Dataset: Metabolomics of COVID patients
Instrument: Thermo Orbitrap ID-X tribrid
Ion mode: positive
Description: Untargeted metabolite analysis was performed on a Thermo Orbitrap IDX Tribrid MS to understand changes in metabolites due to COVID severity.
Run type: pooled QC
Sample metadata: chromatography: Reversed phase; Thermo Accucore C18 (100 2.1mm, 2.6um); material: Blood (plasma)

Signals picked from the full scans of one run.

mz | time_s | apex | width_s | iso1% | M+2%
337.235 | 633 | 6.4e5 | 13 | 22 | -
339.251 | 633 | 6.0e5 | 6 | - | -
288.253 | 633 | 5.4e5 | 4 | - | -
227.201 | 633 | 4.7e5 | 21 | 22 | -
365.136 | 633 | 4.3e5 | 3 | - | -
327.214 | 633 | 3.8e5 | 3 | - | -
368.425 | 633 | 3.1e5 | 6 | - | -
393.261 | 633 | 2.8e5 | 10 | - | -
267.232 | 633 | 1.9e5 | 10 | - | -
132.066 | 633 | 1.8e5 | 42 | - | -
119.019 | 633 | 1.2e6 | 14 | - | -
116.948 | 633 | 8.4e5 | 9 | - | -
269.248 | 633 | 7.5e5 | 4 | - | -
291.230 | 633 | 6.1e5 | 4 | - | -
251.128 | 633 | 5.3e5 | 4 | - | -
421.232 | 633 | 4.3e5 | 4 | - | -
257.226 | 633 | 3.5e5 | 6 | 27 | -
91.054 | 633 | 3.0e5 | 5 | - | -
377.266 | 633 | 2.4e5 | 9 | - | -
265.216 | 633 | 2.1e5 | 7 | - | -
472.291 | 633 | 2.0e5 | 4 | - | -
291.193 | 633 | 1.8e5 | 13 | - | -
263.237 | 633 | 1.8e5 | 29 | - | -
333.204 | 633 | 1.7e5 | 12 | - | -
535.288 | 633 | 1.6e5 | 3 | - | -
325.274 | 633 | 1.5e5 | 9 | - | -
120.102 | 634 | 8.8e5 | 15 | - | -
335.125 | 634 | 8.7e5 | 4 | - | -
407.183 | 634 | 7.3e5 | 5 | 22 | -
399.251 | 634 | 4.7e5 | 4 | - | -
313.274 | 634 | 3.6e5 | 6 | - | -
269.211 | 634 | 3.4e5 | 10 | - | -
458.324 | 634 | 3.0e5 | 3 | - | -
313.143 | 634 | 2.9e5 | 5 | - | -
367.246 | 634 | 2.8e5 | 10 | - | -
417.336 | 634 | 1.7e5 | 5 | - | -
293.209 | 634 | 1.0e6 | 8 | 20 | -
285.243 | 634 | 8.0e5 | 5 | 14 | -
205.086 | 634 | 6.1e5 | 5 | - | -
271.227 | 634 | 3.6e5 | 6 | - | -
409.274 | 634 | 3.3e5 | 18 | - | -
255.195 | 634 | 2.0e5 | 15 | - | -
381.084 | 634 | 1.7e5 | 3 | - | -
379.282 | 634 | 1.6e5 | 11 | - | -
209.190 | 634 | 1.6e5 | 8 | - | -
390.773 | 634 | 1.5e5 | 8 | - | -
132.958 | 635 | 1.4e6 | 44 | - | -
143.082 | 635 | 1.2e6 | 26 | - | -
200.201 | 635 | 1.1e6 | 6 | - | -
163.039 | 635 | 5.9e5 | 5 | - | -
299.219 | 635 | 3.2e5 | 4 | - | -
347.134 | 635 | 2.6e5 | 4 | - | -
361.271 | 635 | 2.6e5 | 4 | - | -
169.086 | 635 | 2.3e5 | 23 | - | -
338.233 | 635 | 2.2e5 | 5 | - | -
343.245 | 635 | 2.1e5 | 3 | - | -
70.981 | 635 | 2.0e5 | 13 | - | -
221.154 | 635 | 1.6e5 | 5 | - | -
255.232 | 636 | 6.4e5 | 13 | - | -
355.303 | 636 | 4.6e5 | 58 | - | -
253.216 | 636 | 3.5e5 | 10 | - | -
485.112 | 636 | 3.1e5 | 4 | - | -
339.289 | 636 | 2.8e5 | 6 | - | -
463.131 | 636 | 2.0e5 | 3 | - | -
181.050 | 636 | 1.5e5 | 3 | - | -
173.092 | 636 | 7.5e5 | 72 | - | -
397.292 | 636 | 6.8e5 | 5 | 24 | -
357.300 | 636 | 4.3e5 | 4 | - | -
279.232 | 636 | 4.1e5 | 20 | - | -
758.569 | 636 | 4.0e5 | 23 | - | -
88.969 | 636 | 3.8e5 | 33 | - | -
343.266 | 636 | 2.7e5 | 24 | - | -
239.201 | 636 | 2.7e5 | 18 | - | -
315.193 | 636 | 2.5e5 | 3 | - | -
295.227 | 636 | 2.5e5 | 6 | - | -
222.183 | 636 | 2.1e5 | 6 | - | -
351.251 | 636 | 2.1e5 | 17 | - | -
207.174 | 636 | 2.0e5 | 5 | - | -
341.287 | 637 | 9.1e5 | 35 | - | -
355.284 | 637 | 8.6e5 | 5 | 24 | 53
88.953 | 637 | 6.4e5 | 12 | - | -
425.214 | 637 | 6.1e5 | 4 | - | -
522.597 | 637 | 2.6e5 | 3 | - | -
251.201 | 637 | 2.6e5 | 4 | - | -
297.204 | 637 | 1.8e5 | 6 | - | -
394.329 | 637 | 1.7e5 | 6 | - | -
462.306 | 637 | 1.6e5 | 3 | - | -
201.204 | 637 | 1.5e5 | 5 | - | -
355.266 | 638 | 2.9e5 | 12 | - | -
343.303 | 638 | 2.8e5 | 23 | - | -
204.142 | 638 | 2.8e5 | 4 | - | -
397.201 | 638 | 2.7e5 | 6 | - | -
315.157 | 638 | 2.4e5 | 6 | - | -
403.233 | 638 | 2.4e5 | 3 | - | -
372.347 | 638 | 2.1e5 | 6 | - | -
191.086 | 638 | 2.0e5 | 3 | - | -
317.209 | 638 | 1.8e5 | 6 | - | -
120.102 | 638 | 1.0e6 | 5 | - | -
419.183 | 638 | 5.7e5 | 5 | 33 | -
463.232 | 638 | 5.3e5 | 6 | 35 | -
119.019 | 639 | 1.5e6 | 5 | - | -
118.979 | 639 | 1.0e6 | 44 | - | -
339.271 | 639 | 8.9e5 | 24 | - | -
425.109 | 639 | 4.7e5 | 6 | 20 | -
263.198 | 639 | 3.7e5 | 8 | - | -
395.295 | 639 | 3.4e5 | 35 | - | -
449.287 | 639 | 3.0e5 | 5 | - | -
269.209 | 639 | 2.7e5 | 4 | - | -
493.313 | 639 | 2.6e5 | 5 | - | -
531.220 | 639 | 2.3e5 | 9 | - | -
415.282 | 639 | 2.0e5 | 3 | - | -
342.290 | 639 | 1.9e5 | 49 | - | -
537.339 | 639 | 1.7e5 | 6 | - | -
269.193 | 639 | 1.5e5 | 5 | - | -
379.264 | 640 | 4.6e5 | 22 | - | -
411.290 | 640 | 3.0e5 | 29 | - | -
111.117 | 640 | 2.6e5 | 5 | - | -
419.314 | 640 | 2.2e5 | 9 | - | -
391.318 | 640 | 2.1e5 | 4 | - | -
401.287 | 640 | 1.8e5 | 4 | - | -
281.209 | 640 | 1.8e5 | 20 | - | -
361.235 | 640 | 1.6e5 | 4 | - | -
309.204 | 640 | 1.8e6 | 4 | 21 | -
319.225 | 640 | 5.6e5 | 21 | - | -
199.169 | 640 | 5.3e5 | 4 | - | -
295.188 | 640 | 4.0e5 | 6 | - | -
313.235 | 640 | 3.5e5 | 6 | - | -
371.101 | 640 | 3.3e5 | 9 | - | -
357.261 | 640 | 2.8e5 | 4 | - | -
405.261 | 640 | 2.3e5 | 6 | - | -
307.261 | 640 | 1.8e5 | 12 | - | -
397.274 | 641 | 3.1e5 | 20 | - | -
267.656 | 641 | 2.9e5 | 4 | 38 | -
70.981 | 641 | 2.9e5 | 6 | - | -
399.214 | 641 | 2.0e5 | 6 | - | -
423.290 | 641 | 1.6e5 | 17 | - | -
323.256 | 641 | 9.7e5 | 6 | 20 | -
118.964 | 641 | 8.9e5 | 22 | - | -
305.245 | 641 | 8.5e5 | 26 | 21 | -
371.327 | 641 | 6.1e5 | 4 | 36 | -
534.316 | 641 | 3.9e5 | 6 | 18 | -
203.103 | 641 | 2.7e5 | 52 | - | -
469.186 | 641 | 2.4e5 | 4 | - | -
491.168 | 641 | 2.4e5 | 4 | - | -
284.631 | 641 | 1.9e5 | 4 | - | -
283.263 | 642 | 1.4e6 | 8 | 19 | -
120.102 | 642 | 9.7e5 | 3 | - | -
88.953 | 642 | 5.4e5 | 4 | - | -
100.076 | 642 | 4.0e5 | 212 | - | -
267.268 | 642 | 3.6e5 | 16 | - | -
265.253 | 642 | 3.4e5 | 7 | - | -
225.091 | 642 | 2.9e5 | 3 | - | -
275.644 | 642 | 2.9e5 | 5 | - | -
550.629 | 642 | 2.9e5 | 5 | 48 | -
327.271 | 642 | 2.8e5 | 22 | - | -
169.086 | 642 | 2.5e5 | 7 | - | -
340.275 | 642 | 2.1e5 | 23 | - | -
367.264 | 642 | 1.8e5 | 10 | - | -
321.240 | 643 | 1.6e6 | 6 | 21 | -
313.274 | 643 | 9.0e5 | 5 | 21 | -
299.258 | 643 | 5.1e5 | 4 | 20 | -
463.277 | 643 | 1.5e5 | 4 | - | -
101.096 | 643 | 9.3e5 | 10 | - | -
134.035 | 643 | 5.7e5 | 53 | - | -
272.258 | 643 | 5.4e5 | 6 | 21 | -
333.276 | 643 | 4.7e5 | 4 | 31 | -
311.294 | 643 | 3.7e5 | 4 | - | -
419.251 | 643 | 2.6e5 | 4 | - | -
637.305 | 643 | 2.1e5 | 3 | - | -
363.220 | 643 | 2.1e5 | 3 | - | -
187.071 | 644 | 1.4e6 | 147 | - | -
683.433 | 644 | 5.4e5 | 4 | 29 | -
363.287 | 644 | 4.0e5 | 4 | - | -
441.264 | 644 | 2.8e5 | 4 | - | -
397.237 | 644 | 2.7e5 | 4 | - | -
89.042 | 644 | 2.1e5 | 25 | - | -
285.137 | 644 | 1.8e5 | 4 | - | -
305.217 | 644 | 1.5e5 | 3 | - | -
416.773 | 644 | 1.5e5 | 4 | - | -
595.381 | 645 | 1.6e6 | 4 | 39 | -
639.407 | 645 | 1.0e6 | 4 | 35 | -
73.065 | 645 | 9.5e5 | 38 | - | -
546.400 | 645 | 8.4e5 | 4 | 25 | -
236.096 | 645 | 6.9e5 | 93 | - | -
590.426 | 645 | 4.6e5 | 4 | 36 | -
485.347 | 645 | 4.5e5 | 5 | - | -
727.459 | 645 | 3.6e5 | 3 | - | -
287.207 | 645 | 3.6e5 | 3 | - | -
289.131 | 645 | 3.1e5 | 4 | - | -
217.082 | 645 | 3.0e5 | 123 | - | -
573.399 | 645 | 2.5e5 | 4 | - | -
634.452 | 645 | 2.5e5 | 5 | - | -
275.258 | 645 | 2.2e5 | 5 | - | -
173.536 | 645 | 2.1e5 | 7 | - | -
350.203 | 645 | 1.7e5 | 4 | - | -
502.374 | 645 | 8.1e5 | 4 | 30 | -
331.224 | 645 | 6.4e5 | 4 | 21 | -
441.321 | 645 | 6.1e5 | 5 | 30 | -
227.128 | 645 | 3.6e5 | 4 | - | -
529.373 | 645 | 3.5e5 | 5 | - | -
